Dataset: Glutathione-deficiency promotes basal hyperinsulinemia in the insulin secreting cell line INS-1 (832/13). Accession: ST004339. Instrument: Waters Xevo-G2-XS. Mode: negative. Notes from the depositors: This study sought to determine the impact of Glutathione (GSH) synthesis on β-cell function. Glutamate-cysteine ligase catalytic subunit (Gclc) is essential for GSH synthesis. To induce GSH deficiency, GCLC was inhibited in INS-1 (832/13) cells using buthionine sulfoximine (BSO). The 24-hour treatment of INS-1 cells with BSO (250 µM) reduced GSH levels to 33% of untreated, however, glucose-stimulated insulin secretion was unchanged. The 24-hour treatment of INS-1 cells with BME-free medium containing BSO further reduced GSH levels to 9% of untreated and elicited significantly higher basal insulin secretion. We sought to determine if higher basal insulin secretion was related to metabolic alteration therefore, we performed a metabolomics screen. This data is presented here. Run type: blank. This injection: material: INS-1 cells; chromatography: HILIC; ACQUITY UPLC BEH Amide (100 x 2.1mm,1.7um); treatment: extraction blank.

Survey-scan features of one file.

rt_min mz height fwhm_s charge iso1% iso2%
0.55 345.280 1.0e4 2 - - -
0.55 350.305 1.0e4 1 - - -
0.55 787.419 9.9e3 2 1 67 -
0.55 465.244 5.6e3 4 - - -
0.55 879.481 3.3e3 3 - - -
0.55 431.290 3.0e4 2 - - -
0.55 366.169 2.8e4 1 - - -
0.55 211.098 2.6e4 3 - - -
0.55 338.187 2.2e4 2 - - -
0.55 669.375 2.1e4 2 - - -
0.55 319.224 2.1e4 2 - - -
0.55 282.079 1.9e4 4 - - -
0.55 253.087 1.3e4 2 - - -
0.55 290.121 1.1e4 1 - - -
0.55 152.034 9.8e3 1 - - -
0.55 326.316 9.2e3 1 - - -
0.55 667.531 7.4e3 2 - - -
0.55 242.222 7.3e3 2 - - -
0.55 125.096 7.0e3 2 - - -
0.55 506.252 4.9e3 3 - - -
0.55 171.101 4.9e3 1 - - -
0.55 383.226 4.1e3 4 - - -
0.56 435.240 2.9e4 3 1 30 -
0.56 368.315 1.2e4 2 - - -
0.56 449.255 1.2e4 3 - - -
0.56 124.990 1.2e4 3 - - -
0.56 397.109 1.1e4 2 - - -
0.56 357.013 9.3e3 3 - - -
0.56 383.025 5.6e3 2 - - -
0.56 346.973 4.2e3 3 - - -
0.56 154.063 3.2e4 1 - - -
0.56 150.008 2.4e4 2 - - -
0.56 308.132 1.5e4 2 - - -
0.56 437.245 1.1e4 1 - - -
0.56 139.038 1.0e4 2 - - -
0.56 471.227 9.2e3 3 1 45 -
0.56 593.161 7.0e3 3 - - -
0.56 615.351 6.5e3 1 - - -
0.56 565.520 6.4e3 2 - - -
0.56 168.028 6.2e3 1 - - -
0.56 447.063 5.7e3 4 - - -
0.56 364.285 5.5e3 3 - - -
0.56 588.426 4.7e3 1 - - -
0.56 470.235 4.1e3 2 - - -
0.56 160.039 4.0e3 2 - - -
0.56 591.325 3.7e3 2 - - -
0.57 373.045 2.9e4 2 1 33 27
0.57 457.249 2.4e4 3 1 33 -
0.57 321.061 1.5e4 3 - - -
0.57 439.240 1.1e4 3 - - -
0.57 705.406 8.8e3 2 - - -
0.57 214.189 4.1e3 2 - - -
0.57 158.937 3.6e3 2 - - -
0.57 136.016 2.9e4 2 - - -
0.57 467.213 2.5e4 3 - - -
0.57 317.246 2.4e4 2 - - -
0.57 196.024 2.3e4 2 - - -
0.57 565.309 2.1e4 2 1 44 15
0.57 105.016 1.8e4 1 - - -
0.57 653.301 1.5e4 1 1 39 -
0.57 537.485 9.6e3 3 - - -
0.57 430.148 9.0e3 2 - - -
0.57 789.432 6.7e3 3 - - -
0.57 422.193 6.7e3 2 - - -
0.57 74.989 6.7e3 1 - - -
0.57 433.008 4.8e3 2 - - -
0.57 426.214 4.6e3 2 - - -
0.58 613.336 3.4e4 2 1 32 -
0.58 154.947 1.8e4 3 - - -
0.58 293.177 1.8e4 3 - - -
0.58 442.215 1.7e4 1 - - -
0.58 381.029 1.6e4 1 1 23 -
0.58 248.973 1.2e4 1 - - -
0.58 76.968 8.0e3 2 - - -
0.58 291.158 7.2e3 2 - - -
0.58 789.422 6.4e3 2 - - -
0.58 448.181 5.9e3 1 - - -
0.58 697.369 5.5e3 2 1 58 -
0.58 115.919 5.1e3 2 - - -
0.58 523.472 4.5e3 2 - - -
0.58 199.168 3.1e4 3 1 17 -
0.58 419.300 2.4e4 1 - - -
0.58 135.044 2.1e4 2 - - -
0.58 150.002 2.1e4 1 - - -
0.58 177.995 1.7e4 1 - - -
0.58 179.070 1.5e4 1 - - -
0.58 409.271 1.4e4 2 - - -
0.58 441.219 1.2e4 2 - - -
0.58 501.133 1.2e4 2 - - -
0.58 389.340 9.5e3 1 - - -
0.58 423.261 9.4e3 1 - - -
0.58 232.925 8.1e3 2 - - -
0.58 551.292 7.8e3 3 1 47 -
0.58 212.223 7.7e3 2 - - -
0.58 509.455 6.5e3 1 - - -
0.58 99.925 6.1e3 15 - - -
0.58 119.975 4.6e3 2 - - -
0.59 199.171 3.7e4 3 1 14 -
0.59 369.166 2.3e4 2 - - -
0.59 638.455 2.2e4 2 1 40 -
0.59 305.082 2.1e4 1 - - -
0.59 94.979 1.6e4 2 - - -
0.59 579.288 1.2e4 1 - - -
0.59 182.045 1.2e4 1 - - -
0.59 364.157 1.1e4 2 - - -
0.59 481.425 9.8e3 3 - - -
0.59 365.138 8.7e3 4 - - -
0.59 505.268 8.1e3 4 - - -
0.59 338.195 6.6e3 2 - - -
0.59 215.072 5.8e3 3 - - -
0.59 119.016 5.3e3 2 - - -
0.60 461.247 3.3e4 2 - - -
0.60 901.483 2.8e4 1 - - -
0.60 271.229 2.7e4 2 - - -
0.60 367.356 2.6e4 2 - - -
0.60 355.158 2.3e4 2 1 21 -
0.60 332.674 2.3e4 2 - - -
0.60 318.152 2.1e4 1 - - -
0.60 223.133 2.0e4 2 - - -
0.60 110.974 1.9e4 3 - - -
0.60 361.142 1.8e4 2 - - -
0.60 442.232 1.5e4 2 - - -
0.60 268.048 1.3e4 2 - - -
0.60 183.138 1.3e4 2 - - -
0.60 353.337 1.1e4 3 - - -
0.60 701.357 1.1e4 3 - - -
0.60 319.194 9.9e3 2 - - -
0.60 467.412 9.7e3 2 - - -
0.60 379.154 9.7e3 2 - - -
0.60 365.144 9.4e3 2 - - -
0.60 353.194 9.1e3 3 - - -
0.60 325.665 7.9e3 1 - - -
0.60 685.371 7.7e3 2 - - -
0.60 604.457 7.2e3 2 - - -
0.60 491.357 5.2e3 3 - - -
0.60 421.219 4.7e3 3 - - -
0.60 447.233 4.7e3 2 - - -
0.60 533.325 4.4e3 3 - - -
0.60 654.449 4.2e3 1 - - -
0.60 611.316 4.1e3 3 - - -
0.60 93.033 2.7e4 1 - - -
0.60 673.319 2.6e4 2 1 46 27
0.60 309.278 2.6e4 1 - - -
0.60 651.340 2.4e4 2 1 45 -
0.60 235.143 2.3e4 2 - - -
0.60 439.377 2.2e4 2 1 31 -
0.60 295.264 2.2e4 1 - - -
0.60 434.228 1.8e4 2 - - -
0.60 193.086 1.7e4 4 - - -
0.60 945.509 1.5e4 1 - - -
0.60 453.393 1.4e4 2 - - -
0.60 443.238 1.4e4 2 - - -
0.60 546.243 1.4e4 1 - - -
0.60 205.159 1.3e4 1 - - -
0.60 403.191 1.0e4 2 - - -
0.60 491.250 1.0e4 6 - - -
0.60 617.546 9.6e3 1 - - -
0.60 702.352 9.5e3 2 - - -
0.60 387.154 9.4e3 2 - - -
0.60 685.362 8.9e3 4 - - -
0.60 581.310 8.8e3 3 - - -
0.60 517.245 8.3e3 2 - - -
0.60 391.154 7.5e3 2 - - -
0.60 671.352 7.4e3 2 - - -
0.60 521.289 6.9e3 4 - - -
0.60 680.369 6.8e3 2 - - -
0.60 539.257 6.4e3 2 - - -
0.60 595.304 6.2e3 3 - - -
0.60 609.303 6.2e3 3 - - -
0.60 703.337 6.2e3 2 - - -
0.60 715.370 5.7e3 2 - - -
0.60 646.326 5.4e3 2 - - -
0.60 529.304 5.0e3 5 - - -
0.60 525.309 4.7e3 2 - - -
0.60 670.333 4.6e3 2 - - -
0.61 195.023 3.5e4 2 - - -
0.61 299.025 3.1e4 2 1 25 -
0.61 397.331 2.9e4 1 1 25 -
0.61 425.364 2.8e4 2 1 33 -
0.61 583.466 2.5e4 2 1 38 -
0.61 165.066 2.5e4 1 - - -
0.61 411.346 2.4e4 1 - - -
0.61 407.352 1.8e4 1 - - -
0.61 609.488 1.6e4 1 - - -
0.61 307.261 1.5e4 2 - - -
0.61 138.054 1.1e4 1 - - -
0.61 347.220 1.1e4 4 - - -
0.61 383.315 1.0e4 5 - - -
0.61 607.467 9.6e3 1 - - -
0.61 385.296 8.8e3 2 - - -
0.61 229.010 8.6e3 2 - - -
0.61 270.130 8.2e3 3 - - -
0.61 657.498 7.5e3 3 - - -
0.61 577.459 7.1e3 6 - - -
0.61 401.175 6.9e3 2 - - -
0.61 335.175 6.8e3 2 - - -
0.61 567.289 5.7e3 2 - - -
0.61 891.745 5.5e3 2 - - -
0.61 653.472 5.4e3 2 - - -
0.61 358.987 5.4e3 2 - - -
0.61 623.311 5.3e3 2 - - -
0.61 639.302 4.6e3 3 - - -
0.61 187.096 2.1e4 2 - - -
0.61 208.044 1.8e4 1 - - -
0.61 581.452 1.1e4 2 - - -
0.62 559.469 3.3e4 5 1 35 -
0.62 865.725 4.3e3 3 - - -
0.62 209.949 8.0e3 2 - - -
0.62 362.170 7.2e3 2 - - -
0.62 401.897 6.9e3 3 - - -
0.62 486.872 6.6e3 3 - - -
0.63 146.964 2.0e4 3 - - -
0.63 255.680 8.6e3 2 - - -
0.63 571.853 4.9e3 3 - - -
0.63 646.463 3.5e3 3 - - -
0.63 587.826 3.0e3 3 - - -
0.63 502.847 2.9e3 3 - - -
0.63 227.353 3.2e4 2 - - -
0.63 156.962 8.8e3 5 - - -
0.63 229.206 7.4e3 2 - - -
0.63 410.159 3.8e3 5 - - -
0.63 656.829 2.8e3 2 - - -
0.64 309.203 4.7e3 1 - - -
0.64 329.047 3.8e3 5 - - -
0.64 180.032 1.6e4 3 - - -
0.65 349.235 8.8e3 2 - - -
0.65 363.250 6.3e3 4 - - -
0.65 365.265 3.2e4 4 - - -
0.65 603.494 8.7e3 3 1 29 -
0.65 581.447 4.9e3 2 - - -
0.65 401.233 4.1e3 5 - - -
0.65 425.263 3.2e3 2 - - -
0.65 233.056 3.0e3 3 - - -
0.66 137.023 3.7e4 3 - - -
0.66 279.536 3.3e4 2 - - -
0.66 93.033 1.4e4 3 - - -
0.66 115.075 7.4e3 5 - - -
0.66 361.234 5.3e3 4 - - -
0.66 643.488 3.4e3 4 1 48 -
0.66 557.454 3.4e4 3 1 35 -
0.66 629.473 6.6e3 4 - - -
0.66 527.395 5.5e3 6 1 34 -
0.66 599.458 3.4e3 4 1 36 -
0.67 248.973 1.2e4 4 - - -
0.67 839.708 1.1e4 2 1 49 15
0.67 461.296 4.7e3 3 - - -
0.67 151.039 2.9e3 4 - - -
0.67 811.678 1.4e4 2 1 55 -
0.67 575.463 1.3e4 3 1 34 -
0.67 549.428 1.1e4 2 1 32 -
0.67 555.437 9.6e3 1 1 34 -
0.67 573.443 7.6e3 3 1 31 -
0.67 531.439 7.5e3 5 1 33 -
0.67 533.687 7.1e3 1 - - -
0.67 547.469 6.1e3 4 1 36 -
0.67 353.202 4.7e3 4 - - -
0.67 602.448 3.9e3 1 - - -
0.67 879.668 2.9e3 2 - - -
0.68 615.457 5.1e3 3 - - -
0.68 320.222 4.4e3 4 - - -
0.68 576.465 4.3e3 3 - - -
0.68 318.238 3.0e3 2 - - -
0.68 134.045 3.0e3 4 - - -
0.68 187.096 1.1e4 2 - - -
0.68 519.439 8.8e3 2 - - -
0.68 487.162 5.6e3 2 1 42 -
0.68 114.934 3.7e3 6 - - -
0.68 158.939 3.4e3 4 - - -
0.68 119.975 3.2e3 6 - - -
0.69 367.146 3.6e4 4 1 23 -
0.69 477.392 3.0e4 3 1 28 -
0.69 167.061 2.1e4 2 - - -
0.69 499.363 1.7e4 4 - - -
0.69 783.646 4.6e3 2 - - -
0.69 251.201 4.6e3 3 - - -
0.69 212.339 4.5e3 3 - - -
0.69 529.421 3.7e3 4 - - -
0.69 317.211 2.9e3 2 - - -
0.69 182.045 2.9e4 2 - - -
0.69 165.066 2.5e4 2 - - -
0.69 195.023 2.4e4 2 - - -
0.69 212.223 2.2e4 5 - - -
0.69 138.054 1.7e4 2 - - -
0.69 154.946 1.5e4 4 - - -
0.69 229.010 9.9e3 3 - - -
0.69 483.169 6.9e3 4 1 38 -
0.69 491.408 5.5e3 2 - - -
0.69 147.043 4.3e3 1 - - -
0.69 503.407 3.8e3 2 - - -
0.69 146.023 3.6e3 3 - - -
0.69 419.239 2.8e3 3 - - -
0.70 172.956 1.2e4 3 - - -
0.70 355.286 8.1e3 3 - - -
0.70 425.134 7.4e3 3 - - -
0.70 232.925 7.1e3 2 - - -
0.70 435.345 5.1e3 2 - - -
0.70 160.039 4.1e3 2 - - -
0.70 439.150 3.7e3 2 - - -
0.71 199.425 1.9e4 1 - - -
0.71 248.973 1.3e4 1 - - -
0.71 149.009 1.2e4 2 - - -
0.71 369.301 9.9e3 6 - - -
0.71 327.995 8.0e3 1 - - -
0.71 327.290 7.4e3 2 - - -
0.71 308.091 6.0e3 2 - - -
0.71 230.152 5.7e3 3 - - -
0.71 500.366 5.2e3 3 - - -
0.71 407.312 4.7e3 1 - - -
0.71 141.090 4.7e3 1 - - -
0.71 422.098 3.4e3 1 - - -
0.71 579.307 3.0e3 1 - - -
0.71 421.328 2.5e4 1 - - -
0.71 449.357 1.7e4 2 - - -
0.71 399.310 1.7e4 3 1 29 -
0.71 349.146 1.5e4 3 - - -
0.71 197.153 1.2e4 2 - - -
0.71 411.290 1.1e4 3 1 30 -
0.72 373.144 2.6e4 3 - - -
0.72 319.225 1.9e4 3 - - -
0.72 127.002 7.9e3 1 - - -
0.72 530.252 6.4e3 2 - - -
0.72 331.134 2.3e4 2 - - -
0.72 268.095 2.2e4 3 - - -
0.72 296.230 1.6e4 3 - - -
0.72 303.138 1.3e4 2 - - -
0.72 183.138 1.3e4 3 - - -
0.72 394.160 1.1e4 2 - - -
0.72 377.196 1.1e4 1 - - -
0.72 300.086 9.5e3 2 - - -
0.72 547.349 8.6e3 2 - - -
0.72 431.329 8.5e3 1 - - -
0.72 471.333 7.5e3 2 - - -
0.72 304.143 6.7e3 3 - - -
0.72 426.148 6.7e3 2 - - -
0.72 156.011 5.7e3 3 - - -
0.72 382.152 5.4e3 2 - - -
0.72 571.390 5.1e3 3 - - -
0.72 561.355 4.2e3 2 - - -
0.73 218.094 3.7e4 2 - - -
0.73 625.325 3.5e4 1 - - -
0.73 327.178 3.2e4 2 - - -
0.73 341.159 3.1e4 2 - - -
0.73 473.284 2.4e4 2 1 35 -
0.73 241.178 2.3e4 3 - - -
0.73 433.325 2.3e4 2 - - -
0.73 268.098 1.9e4 2 - - -
0.73 615.420 1.7e4 2 - - -
0.73 569.289 1.6e4 1 - - -
0.73 485.343 1.3e4 3 - - -
0.73 423.162 1.2e4 2 - - -
0.73 194.118 1.2e4 1 - - -
0.73 364.158 1.2e4 3 - - -
0.73 359.165 1.1e4 3 - - -
0.73 463.227 1.1e4 2 - - -
0.73 333.213 1.1e4 2 - - -
0.73 403.191 1.1e4 3 - - -
0.73 389.278 1.1e4 1 - - -
0.73 371.276 1.1e4 3 - - -
0.73 468.214 9.9e3 2 - - -
0.73 599.420 8.5e3 2 - - -
0.73 383.145 7.9e3 4 - - -
0.73 539.313 7.8e3 2 - - -
0.73 252.101 7.5e3 3 - - -
0.73 645.453 5.8e3 2 - - -
0.73 357.262 5.7e3 2 - - -
0.73 485.223 5.2e3 2 - - -
0.73 527.258 5.0e3 3 - - -
0.73 169.123 4.7e3 3 - - -
0.73 693.361 4.1e3 2 - - -
0.73 519.148 3.7e4 2 1 32 -
0.73 361.164 3.1e4 2 1 35 -
0.73 265.149 1.9e4 2 - - -
0.73 239.125 1.8e4 3 - - -
0.73 217.085 1.8e4 1 - - -
0.73 439.340 1.7e4 2 1 37 -
0.73 638.391 1.7e4 1 1 58 -
0.73 549.134 1.7e4 1 - - -
0.73 204.114 1.6e4 2 - - -
0.73 176.082 1.5e4 1 - - -
0.73 151.074 1.5e4 2 - - -
0.73 587.243 1.5e4 2 - - -
0.73 432.286 1.3e4 1 - - -
0.73 457.317 1.3e4 2 - - -
0.73 398.288 1.3e4 1 - - -
0.73 191.106 1.3e4 2 - - -
0.73 267.107 1.2e4 2 - - -
0.73 129.054 1.1e4 2 - - -
0.73 571.268 8.9e3 2 - - -
0.73 653.244 8.7e3 3 1 51 -
0.73 332.172 8.2e3 4 - - -
0.73 189.090 8.1e3 2 - - -
0.73 348.161 8.0e3 3 - - -
0.73 574.252 7.8e3 2 - - -
0.73 455.238 7.5e3 2 - - -
0.73 453.394 7.0e3 3 - - -
0.73 533.166 6.7e3 1 - - -
0.73 201.149 6.6e3 2 - - -
0.73 350.145 5.8e3 3 - - -
0.74 187.132 3.4e4 2 - - -
0.74 145.111 2.9e4 3 - - -
